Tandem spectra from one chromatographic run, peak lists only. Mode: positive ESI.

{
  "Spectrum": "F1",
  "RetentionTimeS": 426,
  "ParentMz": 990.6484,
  "mass_to_charge": [299.209,309.147,341.205,345.169,355.193,377.222,443.317,456.254,510.338,518.320,525.297,542.150,568.339,744.498,745.502,931.649,988.656,990.650],
  "RelativeIntensity": [1,2,2,2,1,2,1,2,1,1,1,1,1,6,3,2,2,100]
}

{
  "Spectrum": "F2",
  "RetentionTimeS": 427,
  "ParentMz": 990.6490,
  "mass_to_charge": [127.079,135.108,146.987,185.990,195.101,243.101,244.116,299.128,453.307,463.274,467.216,487.274,589.302,737.588,744.495,745.515,930.614,990.651],
  "RelativeIntensity": [2,1,2,1,2,2,1,1,2,1,2,1,2,1,7,4,3,100]
}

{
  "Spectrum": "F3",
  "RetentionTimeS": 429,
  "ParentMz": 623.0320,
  "mass_to_charge": [269.936,289.944,329.958,331.954,351.961,353.953,393.970,413.977,415.971,455.985,457.983,475.992,477.989,478.989,540.005,541.008,558.015,623.032],
  "RelativeIntensity": [5,8,5,13,9,5,23,14,13,22,5,24,42,5,100,13,35,86]
}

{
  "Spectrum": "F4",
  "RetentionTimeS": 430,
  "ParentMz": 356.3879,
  "mass_to_charge": [184.074,206.190,296.330,297.336,338.376,339.380,356.389],
  "RelativeIntensity": [12,7,32,7,100,29,19]
}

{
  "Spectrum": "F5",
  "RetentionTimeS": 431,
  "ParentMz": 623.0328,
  "mass_to_charge": [289.943,311.947,331.953,351.959,353.954,373.965,393.970,395.966,413.976,415.973,455.988,457.987,475.993,477.990,540.006,541.011,558.015,623.032],
  "RelativeIntensity": [8,5,13,12,6,5,25,5,16,15,22,6,22,44,100,12,34,90]
}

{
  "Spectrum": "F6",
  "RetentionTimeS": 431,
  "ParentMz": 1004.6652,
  "mass_to_charge": [184.077,279.173,313.178,758.519,759.512,760.527,944.650,945.646,1002.565,1002.652,1004.665],
  "RelativeIntensity": [1,1,1,7,4,1,3,2,1,2,100]
}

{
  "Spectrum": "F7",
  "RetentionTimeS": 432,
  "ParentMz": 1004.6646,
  "mass_to_charge": [758.521,759.519,760.526,944.643,945.646,1004.666],
  "RelativeIntensity": [5,3,1,1,1,100]
}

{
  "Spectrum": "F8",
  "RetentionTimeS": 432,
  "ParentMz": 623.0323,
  "mass_to_charge": [287.948,289.944,331.955,351.959,393.970,395.964,413.975,415.971,455.986,457.984,475.993,477.988,540.005,541.007,558.015,559.018,623.032],
  "RelativeIntensity": [5,5,9,8,19,4,14,14,17,5,21,37,100,10,31,4,100]
}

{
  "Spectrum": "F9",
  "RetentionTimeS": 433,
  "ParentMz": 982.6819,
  "mass_to_charge": [213.198,255.171,270.218,340.259,341.262,346.258,368.254,369.257,439.326,459.342,467.322,468.325,516.363,524.344,525.347,637.429,638.430,736.535],
  "RelativeIntensity": [7,19,15,32,5,16,100,21,6,6,97,25,11,82,26,24,8,6]
}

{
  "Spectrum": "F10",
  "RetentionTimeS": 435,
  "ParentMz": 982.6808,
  "mass_to_charge": [184.073,213.198,255.166,270.179,270.217,340.260,341.262,346.255,368.253,369.253,459.337,467.319,468.323,524.342,525.344,637.429,638.432,736.532],
  "RelativeIntensity": [7,11,16,6,10,39,8,16,100,29,8,69,24,56,23,17,6,6]
}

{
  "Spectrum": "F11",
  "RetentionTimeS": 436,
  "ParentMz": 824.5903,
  "mass_to_charge": [162.114,184.073,236.151,237.156,442.276,494.350,495.352,496.358,497.364,512.358,513.360,702.495,718.494,756.581,757.580,772.569,773.577,788.571],
  "RelativeIntensity": [13,30,95,15,14,35,18,42,16,100,33,14,30,29,14,56,32,27]
}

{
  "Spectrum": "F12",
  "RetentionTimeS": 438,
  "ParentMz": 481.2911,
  "mass_to_charge": [355.223,356.225,373.237,481.291],
  "RelativeIntensity": [49,16,3,100]
}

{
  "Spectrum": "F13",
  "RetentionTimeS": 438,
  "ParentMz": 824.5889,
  "mass_to_charge": [184.077,236.151,260.150,402.249,494.344,496.358,497.360,512.357,513.361,566.360,678.458,679.461,718.489,756.575,772.573,773.579,774.570,788.566],
  "RelativeIntensity": [20,92,13,27,30,40,13,100,30,16,42,16,19,37,60,31,14,27]
}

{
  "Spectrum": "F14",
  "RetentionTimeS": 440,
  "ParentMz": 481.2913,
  "mass_to_charge": [355.224,356.227,357.221,481.290],
  "RelativeIntensity": [60,15,4,100]
}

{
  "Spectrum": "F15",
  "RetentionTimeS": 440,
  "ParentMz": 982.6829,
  "mass_to_charge": [213.197,255.170,270.181,270.217,340.258,341.262,346.257,368.253,369.257,459.342,467.321,468.324,516.365,524.343,525.347,637.427,638.433,736.534],
  "RelativeIntensity": [9,23,5,21,30,6,11,100,22,9,83,23,10,60,18,14,6,8]
}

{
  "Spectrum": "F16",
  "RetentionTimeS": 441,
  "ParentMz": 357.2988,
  "mass_to_charge": [95.090,96.095,98.988,107.092,121.106,125.006,135.119,149.136,163.148,165.174,184.077,194.195,206.193,234.221,248.240,265.251,338.373,339.385],
  "RelativeIntensity": [12,11,16,6,18,7,14,10,5,8,100,12,56,11,8,19,11,8]
}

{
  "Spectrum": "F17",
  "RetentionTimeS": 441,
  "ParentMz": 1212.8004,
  "mass_to_charge": [270.217,286.236,340.259,368.254,369.257,467.322,468.325,524.346,525.347,576.375,577.379,637.428,638.432,689.458,690.458,736.539,746.481,747.484],
  "RelativeIntensity": [26,10,15,64,14,100,27,95,38,63,21,53,19,20,7,9,39,17]
}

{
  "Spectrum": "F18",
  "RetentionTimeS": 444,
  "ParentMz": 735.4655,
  "mass_to_charge": [184.075,185.082,207.102,263.125,335.144,435.237,445.256,447.234,448.240,451.319,452.319,461.252,487.265,557.341,573.345,575.354,607.344,647.379],
  "RelativeIntensity": [99,16,20,21,22,21,26,100,26,21,19,44,29,17,34,35,28,23]
}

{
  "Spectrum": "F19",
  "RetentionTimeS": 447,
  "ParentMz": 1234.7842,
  "mass_to_charge": [184.076,368.245,467.335,525.343,638.431,746.495,758.514,806.580,807.568,944.650,1130.781,1131.780,1148.807,1190.799,1191.796,1192.799,1193.812,1234.784],
  "RelativeIntensity": [2,2,2,2,1,1,3,2,2,2,2,2,1,18,12,3,1,100]
}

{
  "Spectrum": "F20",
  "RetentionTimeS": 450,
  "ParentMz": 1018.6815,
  "mass_to_charge": [119.094,184.078,207.101,263.129,355.194,369.269,406.309,453.299,497.330,512.332,744.496,745.482,772.537,773.529,789.520,930.627,958.653,1018.680],
  "RelativeIntensity": [2,2,2,2,2,2,2,2,2,2,6,2,2,2,2,2,1,100]
}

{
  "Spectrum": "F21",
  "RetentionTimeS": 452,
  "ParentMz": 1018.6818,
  "mass_to_charge": [121.104,184.072,185.133,186.098,189.127,227.186,279.150,355.197,381.247,383.159,454.320,536.621,568.309,590.381,630.385,744.525,773.550,1018.683],
  "RelativeIntensity": [2,3,2,2,3,2,2,3,2,2,3,2,3,2,2,2,2,100]
}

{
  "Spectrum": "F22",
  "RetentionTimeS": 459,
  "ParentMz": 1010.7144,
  "mass_to_charge": [213.199,255.172,270.184,270.219,286.239,340.258,341.264,368.254,369.257,374.287,375.294,467.322,468.325,524.346,525.351,544.397,637.422,736.531],
  "RelativeIntensity": [10,19,6,15,7,29,6,100,24,15,6,80,26,60,16,10,14,7]
}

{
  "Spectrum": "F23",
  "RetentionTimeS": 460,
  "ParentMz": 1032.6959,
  "mass_to_charge": [109.106,113.066,151.116,184.074,245.176,263.126,301.211,335.227,403.258,467.312,495.312,514.948,557.308,577.528,752.486,758.516,1030.681,1032.698],
  "RelativeIntensity": [4,4,6,6,3,4,6,4,4,4,5,8,4,4,4,12,4,100]
}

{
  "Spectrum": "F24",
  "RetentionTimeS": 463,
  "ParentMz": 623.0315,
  "mass_to_charge": [289.943,329.957,331.954,351.959,353.956,393.970,395.968,413.977,415.973,455.987,457.980,475.993,477.989,478.984,540.005,541.008,558.015,623.032],
  "RelativeIntensity": [6,4,10,7,5,21,4,13,14,17,5,20,36,4,94,12,35,100]
}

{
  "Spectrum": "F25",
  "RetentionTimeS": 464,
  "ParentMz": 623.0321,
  "mass_to_charge": [269.936,289.943,291.937,329.957,331.953,351.959,393.971,413.974,415.972,455.987,457.983,475.991,477.988,478.982,540.004,541.002,558.014,623.029],
  "RelativeIntensity": [5,8,6,5,13,8,23,14,16,19,7,21,35,5,100,9,32,84]
}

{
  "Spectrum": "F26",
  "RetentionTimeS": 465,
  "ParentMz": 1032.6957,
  "mass_to_charge": [259.168,260.174,368.246,758.516,759.517,760.513,944.642,945.646,1032.695],
  "RelativeIntensity": [2,1,1,6,2,1,1,1,100]
}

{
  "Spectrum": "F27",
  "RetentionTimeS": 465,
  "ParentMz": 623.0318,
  "mass_to_charge": [269.936,287.947,289.943,331.955,351.959,393.971,395.967,413.976,415.972,455.986,457.986,475.994,477.990,540.007,541.007,558.017,623.033],
  "RelativeIntensity": [3,4,6,9,7,18,4,9,14,16,4,20,38,83,11,27,100]
}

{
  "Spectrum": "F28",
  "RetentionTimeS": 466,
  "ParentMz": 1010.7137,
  "mass_to_charge": [213.198,255.173,270.218,340.257,341.263,368.252,369.257,374.290,439.329,467.320,468.320,487.375,524.341,525.346,526.369,544.386,637.431,736.539],
  "RelativeIntensity": [17,22,22,33,10,100,26,10,7,55,21,9,47,18,6,11,19,7]
}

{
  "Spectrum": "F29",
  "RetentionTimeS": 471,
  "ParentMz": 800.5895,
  "mass_to_charge": [184.074,236.151,390.249,456.369,474.378,475.378,510.340,528.389,628.480,640.474,666.492,730.557,731.564,732.576,733.579,748.571,749.576,750.582],
  "RelativeIntensity": [44,60,14,15,100,28,13,12,30,14,18,13,11,45,23,47,38,13]
}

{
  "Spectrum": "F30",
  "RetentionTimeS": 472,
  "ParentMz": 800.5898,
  "mass_to_charge": [184.075,236.150,456.366,474.377,475.381,510.345,628.476,638.499,640.479,641.481,654.494,656.476,666.493,732.576,733.580,748.571,749.580,800.591],
  "RelativeIntensity": [21,52,21,100,26,9,16,12,43,22,22,11,10,32,17,36,23,17]
}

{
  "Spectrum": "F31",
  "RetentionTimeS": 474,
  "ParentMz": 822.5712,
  "mass_to_charge": [184.077,573.411,575.391,576.402,589.407,590.413,591.400,660.488,662.463,663.465,676.478,701.492,702.505,717.503,735.504,736.508,788.563,822.568],
  "RelativeIntensity": [79,27,100,29,69,27,13,30,76,18,24,42,17,14,54,37,16,71]
}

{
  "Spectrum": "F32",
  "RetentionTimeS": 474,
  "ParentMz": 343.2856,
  "mass_to_charge": [125.002,184.076,185.082,206.191,208.206,209.210,341.265,341.399],
  "RelativeIntensity": [11,100,6,14,53,13,5,5]
}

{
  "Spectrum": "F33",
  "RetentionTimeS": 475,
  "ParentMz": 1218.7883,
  "mass_to_charge": [182.110,184.073,317.196,368.255,455.250,552.244,575.395,577.381,589.535,667.402,744.499,745.517,778.514,806.560,836.541,837.548,990.650,1218.787],
  "RelativeIntensity": [3,18,3,3,9,3,4,4,3,3,5,3,4,6,7,4,3,100]
}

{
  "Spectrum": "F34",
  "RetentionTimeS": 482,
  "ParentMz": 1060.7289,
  "mass_to_charge": [95.058,229.195,307.180,315.071,377.223,461.198,483.295,508.573,517.279,567.333,573.374,603.513,639.637,681.450,758.510,759.516,865.560,1060.729],
  "RelativeIntensity": [2,2,2,2,3,2,2,2,2,2,2,2,2,3,7,2,2,100]
}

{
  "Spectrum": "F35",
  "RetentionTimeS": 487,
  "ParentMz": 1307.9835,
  "mass_to_charge": [451.317,452.320,469.327,470.330,879.651],
  "RelativeIntensity": [100,32,23,8,6]
}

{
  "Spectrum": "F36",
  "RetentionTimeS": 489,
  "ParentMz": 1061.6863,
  "mass_to_charge": [207.097,333.202,447.235,503.266,536.612,561.343,604.343,629.361,667.375,742.463,755.469,789.465,903.585,955.581,973.585,974.574,974.616,1061.698],
  "RelativeIntensity": [15,25,17,17,40,14,15,15,15,16,23,20,19,17,50,14,17,100]
}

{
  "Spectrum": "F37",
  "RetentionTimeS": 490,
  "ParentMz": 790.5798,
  "mass_to_charge": [184.075,185.077,236.150,498.378,573.488,603.534,604.536,605.545,756.582,772.575],
  "RelativeIntensity": [100,12,9,7,14,25,9,4,7,7]
}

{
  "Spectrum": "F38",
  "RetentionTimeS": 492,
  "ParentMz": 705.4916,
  "mass_to_charge": [184.075,185.079,223.131,463.266,487.267,575.357,617.402,618.406],
  "RelativeIntensity": [100,6,5,13,14,6,10,4]
}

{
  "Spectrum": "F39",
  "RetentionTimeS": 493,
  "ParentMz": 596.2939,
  "mass_to_charge": [121.071,135.121,282.283,283.280,299.197,328.324,340.363,346.290,378.409,441.228,497.272,498.280,592.677,593.421,593.676,594.635,594.680,596.292],
  "RelativeIntensity": [2,2,2,2,2,2,2,2,1,1,7,2,8,2,27,4,7,100]
}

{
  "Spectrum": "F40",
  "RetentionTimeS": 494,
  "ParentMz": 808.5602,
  "mass_to_charge": [146.985,184.075,185.042,201.038,203.054,312.116,313.123,330.151,346.270,347.273,416.311,430.330,580.347,608.375,609.390,623.494,638.392,808.556],
  "RelativeIntensity": [15,100,8,27,34,12,13,9,25,8,24,19,12,8,10,9,13,34]
}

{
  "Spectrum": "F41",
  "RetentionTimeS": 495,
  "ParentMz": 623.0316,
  "mass_to_charge": [287.947,289.947,291.939,331.954,351.955,352.945,353.956,393.970,413.976,415.970,455.985,457.984,475.994,477.988,540.004,541.008,558.017,623.032],
  "RelativeIntensity": [5,5,5,9,6,5,5,20,14,14,17,7,22,34,88,10,31,100]
}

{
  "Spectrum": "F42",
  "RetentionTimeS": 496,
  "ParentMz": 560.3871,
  "mass_to_charge": [177.091,181.125,208.138,236.129,291.077,336.143,347.142,348.145,403.202,404.208,446.252,448.266,449.266,459.265,460.277,515.318,558.369,560.388],
  "RelativeIntensity": [15,11,8,26,9,8,33,10,62,18,9,36,10,24,7,6,13,100]
}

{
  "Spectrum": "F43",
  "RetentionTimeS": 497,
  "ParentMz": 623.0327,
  "mass_to_charge": [289.944,331.953,351.962,393.970,413.980,415.972,455.987,475.993,477.989,478.990,540.006,541.009,558.017,620.709,623.032],
  "RelativeIntensity": [6,10,8,22,10,15,17,18,34,5,100,10,28,4,93]
}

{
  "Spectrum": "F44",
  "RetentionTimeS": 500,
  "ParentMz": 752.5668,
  "mass_to_charge": [105.073,109.108,131.088,145.106,184.076,185.080,191.180,208.170,245.229,257.228,274.252,275.237,280.262,292.262,554.492,572.503,575.502,576.508],
  "RelativeIntensity": [11,12,12,13,100,10,10,10,23,21,38,35,38,14,24,10,22,15]
}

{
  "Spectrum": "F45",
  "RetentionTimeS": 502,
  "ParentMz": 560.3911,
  "mass_to_charge": [163.117,190.124,209.118,216.099,236.129,252.124,254.137,276.117,313.213,336.139,388.243,389.251,448.265,449.255,500.371,501.374,558.386,560.391],
  "RelativeIntensity": [6,11,7,14,39,8,17,8,5,5,21,6,38,5,19,15,6,100]
}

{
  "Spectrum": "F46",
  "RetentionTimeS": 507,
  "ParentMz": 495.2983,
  "mass_to_charge": [95.090,104.112,107.089,109.107,135.122,210.224,240.270,253.051,294.309,300.329,320.266,322.307,326.365,335.236,408.327,415.068,417.262,495.298],
  "RelativeIntensity": [3,3,3,4,3,4,4,3,3,10,3,3,3,3,4,4,3,100]
}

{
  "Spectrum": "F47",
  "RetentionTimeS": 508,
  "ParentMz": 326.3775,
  "mass_to_charge": [96.092,105.076,133.092,158.163,161.071,193.076,255.263,266.280,271.213,279.077,282.310,284.294,298.228,324.319,326.376],
  "RelativeIntensity": [3,3,4,3,3,3,3,3,2,2,3,20,2,3,100]
}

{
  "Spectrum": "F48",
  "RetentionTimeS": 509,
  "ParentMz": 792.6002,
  "mass_to_charge": [184.075,236.150,480.367,494.347,495.405,496.359,498.379,499.381,512.359,513.364,604.534,605.542,704.515,758.592,759.596,774.589,775.592,792.594],
  "RelativeIntensity": [100,77,21,19,17,20,73,20,57,18,20,19,22,87,37,88,48,16]
}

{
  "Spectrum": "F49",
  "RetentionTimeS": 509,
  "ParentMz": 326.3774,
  "mass_to_charge": [95.097,106.082,142.128,151.142,156.130,159.121,161.092,184.051,185.135,212.223,213.168,226.219,282.330,283.160,284.294,285.300,324.322,326.377],
  "RelativeIntensity": [5,3,4,4,4,4,3,3,5,3,3,3,5,3,73,23,19,100]
}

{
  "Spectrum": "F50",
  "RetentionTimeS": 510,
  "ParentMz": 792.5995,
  "mass_to_charge": [184.076,236.151,274.254,480.366,494.346,495.403,496.363,498.377,499.381,512.356,513.365,604.537,704.510,758.594,759.596,774.589,775.593,776.592],
  "RelativeIntensity": [61,73,14,22,17,16,22,87,28,68,18,19,19,82,41,100,54,16]
}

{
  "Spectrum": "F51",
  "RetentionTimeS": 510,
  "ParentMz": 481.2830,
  "mass_to_charge": [96.088,107.089,109.106,121.102,137.069,147.123,153.058,185.098,204.108,231.138,236.058,256.293,268.302,275.114,356.383,478.555,479.368,481.281],
  "RelativeIntensity": [2,2,2,3,2,2,2,2,2,2,3,2,2,2,2,2,2,100]
}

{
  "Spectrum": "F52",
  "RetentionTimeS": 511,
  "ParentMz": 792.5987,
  "mass_to_charge": [184.075,236.151,480.369,494.349,496.362,498.378,499.384,512.359,513.356,552.391,604.540,605.547,663.507,704.515,758.594,759.597,774.589,775.590],
  "RelativeIntensity": [51,64,20,14,15,100,33,61,19,15,20,16,16,14,70,36,94,46]
}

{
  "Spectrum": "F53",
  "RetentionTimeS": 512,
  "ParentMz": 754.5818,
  "mass_to_charge": [131.088,164.010,180.142,184.075,245.226,246.234,257.225,274.253,275.236,292.259,300.284,389.251,570.522,575.507,576.506,577.505,613.552,694.513],
  "RelativeIntensity": [5,5,5,100,6,4,10,20,18,6,4,5,6,16,15,5,11,6]
}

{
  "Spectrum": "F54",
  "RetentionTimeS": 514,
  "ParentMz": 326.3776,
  "mass_to_charge": [102.096,116.114,117.116,131.071,136.067,141.990,142.111,159.105,161.128,172.170,173.087,241.120,282.319,284.299,285.304,324.327,324.358,326.377],
  "RelativeIntensity": [3,3,5,3,3,3,4,3,4,4,3,3,6,10,4,12,4,100]
}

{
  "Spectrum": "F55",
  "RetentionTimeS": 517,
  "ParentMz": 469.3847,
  "mass_to_charge": [109.108,124.045,139.117,149.103,168.105,170.083,187.111,191.186,196.005,212.244,233.113,240.272,300.324,432.464,466.472,466.531,467.541,469.385],
  "RelativeIntensity": [4,3,5,4,2,2,4,2,2,3,3,2,3,2,5,18,12,100]
}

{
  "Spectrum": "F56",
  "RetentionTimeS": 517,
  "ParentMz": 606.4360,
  "mass_to_charge": [147.048,189.127,192.069,217.125,258.149,262.146,276.160,277.162,304.152,322.165,323.168,434.288,435.293,546.417,606.434],
  "RelativeIntensity": [12,5,7,6,6,5,42,6,23,100,21,25,6,5,7]
}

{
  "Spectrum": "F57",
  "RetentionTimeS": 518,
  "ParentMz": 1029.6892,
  "mass_to_charge": [335.218,629.369,630.368,669.396,670.400,683.428,699.454,701.456,739.475,757.477,781.493,782.481,795.505,853.513,941.595,942.602,943.598,1029.687],
  "RelativeIntensity": [30,33,21,32,21,18,20,20,21,19,29,19,20,32,100,51,19,68]
}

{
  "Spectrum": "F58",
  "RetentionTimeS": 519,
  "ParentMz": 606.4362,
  "mass_to_charge": [147.049,192.068,193.122,217.127,258.146,262.144,267.268,276.159,277.160,304.153,305.161,322.163,323.168,324.166,388.285,434.286,435.292,546.417],
  "RelativeIntensity": [13,8,7,8,9,9,6,48,9,32,5,100,33,7,5,28,9,6]
}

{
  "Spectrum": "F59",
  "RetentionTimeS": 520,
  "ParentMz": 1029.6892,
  "mass_to_charge": [333.204,335.219,405.224,571.356,627.376,629.367,630.364,643.384,669.385,755.470,781.503,811.566,813.477,853.509,869.581,941.603,942.600,1029.688],
  "RelativeIntensity": [24,26,25,21,21,46,27,27,21,21,22,21,23,21,27,73,35,100]
}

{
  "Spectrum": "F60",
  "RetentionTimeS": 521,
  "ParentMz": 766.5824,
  "mass_to_charge": [144.106,164.011,184.074,236.150,456.368,474.379,475.381,510.340,528.387,640.474,679.472,680.499,720.549,732.580,733.578,748.572,749.578,750.573],
  "RelativeIntensity": [9,12,100,65,15,73,30,17,9,8,9,16,12,30,19,50,21,9]
}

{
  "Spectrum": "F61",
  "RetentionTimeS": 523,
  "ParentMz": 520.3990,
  "mass_to_charge": [149.100,163.113,190.125,191.107,208.135,209.118,232.134,250.144,251.147,278.138,296.150,408.274,520.397],
  "RelativeIntensity": [10,7,13,25,7,8,15,100,15,21,18,10,14]
}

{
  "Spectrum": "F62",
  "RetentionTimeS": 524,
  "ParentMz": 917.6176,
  "mass_to_charge": [219.174,259.167,260.173,415.176,416.177,471.238,472.238,527.298,528.306,563.230,564.227,581.235,582.237,619.287,637.301,675.357,676.348,731.415],
  "RelativeIntensity": [9,37,10,100,23,63,18,70,26,22,8,27,7,16,8,11,6,6]
}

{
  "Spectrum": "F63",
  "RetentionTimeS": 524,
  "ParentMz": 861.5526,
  "mass_to_charge": [149.060,163.115,259.171,378.189,415.174,416.175,471.236,472.244,527.301,528.300,563.229,581.229,583.361,603.531,604.554,731.418,800.551,861.559],
  "RelativeIntensity": [18,12,11,12,93,26,100,21,81,16,25,16,16,21,12,12,10,19]
}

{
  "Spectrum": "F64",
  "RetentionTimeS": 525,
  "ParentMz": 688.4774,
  "mass_to_charge": [208.206,216.139,251.094,262.144,290.141,305.175,308.146,433.255,516.330,530.525,548.541,574.335,576.348,577.358,628.458,629.459,686.466,688.478],
  "RelativeIntensity": [6,5,13,10,4,4,19,4,17,5,5,4,10,5,24,12,13,100]
}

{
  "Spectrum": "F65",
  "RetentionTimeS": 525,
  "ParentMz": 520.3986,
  "mass_to_charge": [149.101,173.101,184.079,190.123,191.109,208.132,209.119,232.135,236.128,239.239,250.145,251.153,270.315,278.138,284.329,296.152,408.275,520.397],
  "RelativeIntensity": [16,8,6,15,21,6,8,9,6,7,100,12,12,20,7,9,12,17]
}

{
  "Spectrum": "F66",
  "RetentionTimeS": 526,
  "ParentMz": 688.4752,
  "mass_to_charge": [206.192,208.207,244.133,262.149,290.140,306.130,308.151,309.153,326.166,516.329,530.524,549.547,576.346,577.362,628.457,629.450,686.461,688.474],
  "RelativeIntensity": [5,9,8,7,4,5,21,3,3,10,7,3,10,4,19,12,16,100]
}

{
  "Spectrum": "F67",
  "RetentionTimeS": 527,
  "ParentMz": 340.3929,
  "mass_to_charge": [116.113,338.340,340.393],
  "RelativeIntensity": [1,6,100]
}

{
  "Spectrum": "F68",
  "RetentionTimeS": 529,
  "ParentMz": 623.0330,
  "mass_to_charge": [269.938,287.948,289.944,331.953,351.961,393.969,395.966,413.977,415.973,455.986,457.982,475.993,477.988,540.006,541.008,558.016,620.704,623.031],
  "RelativeIntensity": [5,5,7,13,10,18,5,16,13,20,6,22,42,100,12,35,7,100]
}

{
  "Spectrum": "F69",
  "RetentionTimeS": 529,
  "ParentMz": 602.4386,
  "mass_to_charge": [179.149,209.082,277.219,295.178,319.224,320.236,360.174,378.186,417.241,434.248,488.310,489.300,490.311,491.318,493.274,599.467,600.433,602.437],
  "RelativeIntensity": [2,2,2,2,2,2,2,8,2,2,5,2,29,11,2,5,7,100]
}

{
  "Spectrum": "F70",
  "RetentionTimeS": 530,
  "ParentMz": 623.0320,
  "mass_to_charge": [125.996,287.947,289.945,331.951,351.960,353.953,393.970,413.974,415.972,455.985,457.983,475.992,477.988,540.005,541.007,558.017,620.706,623.032],
  "RelativeIntensity": [4,5,6,11,8,6,23,15,13,20,6,22,39,100,11,31,6,95]
}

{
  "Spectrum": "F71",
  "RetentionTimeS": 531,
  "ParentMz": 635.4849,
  "mass_to_charge": [154.062,169.048,213.077,323.252,395.274,409.291,423.307,451.339,465.351,495.362,505.385,506.397,519.407,547.401,548.399,617.471,618.482,635.481],
  "RelativeIntensity": [13,15,100,14,67,20,14,12,12,12,18,23,11,90,30,38,16,40]
}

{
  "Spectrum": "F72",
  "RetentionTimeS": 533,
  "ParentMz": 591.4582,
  "mass_to_charge": [169.048,279.226,333.168,351.247,352.256,365.268,393.293,407.308,421.319,451.333,462.368,475.372,503.370,504.374,505.373,573.447,574.450,591.459],
  "RelativeIntensity": [17,7,9,39,12,7,7,8,7,10,12,6,100,30,8,24,5,19]
}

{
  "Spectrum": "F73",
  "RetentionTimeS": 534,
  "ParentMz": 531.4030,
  "mass_to_charge": [95.089,119.087,135.122,163.153,177.163,223.145,245.194,287.243,301.251,305.238,319.259,327.266,363.168,439.342,439.363,513.389,528.429,529.400],
  "RelativeIntensity": [76,100,68,61,57,56,60,58,67,56,55,66,84,62,69,76,79,81]
}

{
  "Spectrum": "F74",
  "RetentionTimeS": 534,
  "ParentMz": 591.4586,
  "mass_to_charge": [169.049,351.250,352.253,365.263,366.270,393.295,407.309,408.317,421.324,451.340,461.361,462.366,463.348,503.368,504.375,573.447,574.442,591.453],
  "RelativeIntensity": [45,82,27,14,12,13,23,10,10,10,18,34,13,100,32,21,11,19]
}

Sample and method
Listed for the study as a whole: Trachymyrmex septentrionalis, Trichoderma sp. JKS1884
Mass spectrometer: maXis
Study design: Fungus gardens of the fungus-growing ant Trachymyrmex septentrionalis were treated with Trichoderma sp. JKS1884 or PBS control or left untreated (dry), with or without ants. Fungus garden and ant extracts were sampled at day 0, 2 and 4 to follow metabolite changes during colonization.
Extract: dichloromethane:methanol 2:1
Time: day 4
Material: fungus garden
Treatment: Trichoderma sp. JKS1884
Title: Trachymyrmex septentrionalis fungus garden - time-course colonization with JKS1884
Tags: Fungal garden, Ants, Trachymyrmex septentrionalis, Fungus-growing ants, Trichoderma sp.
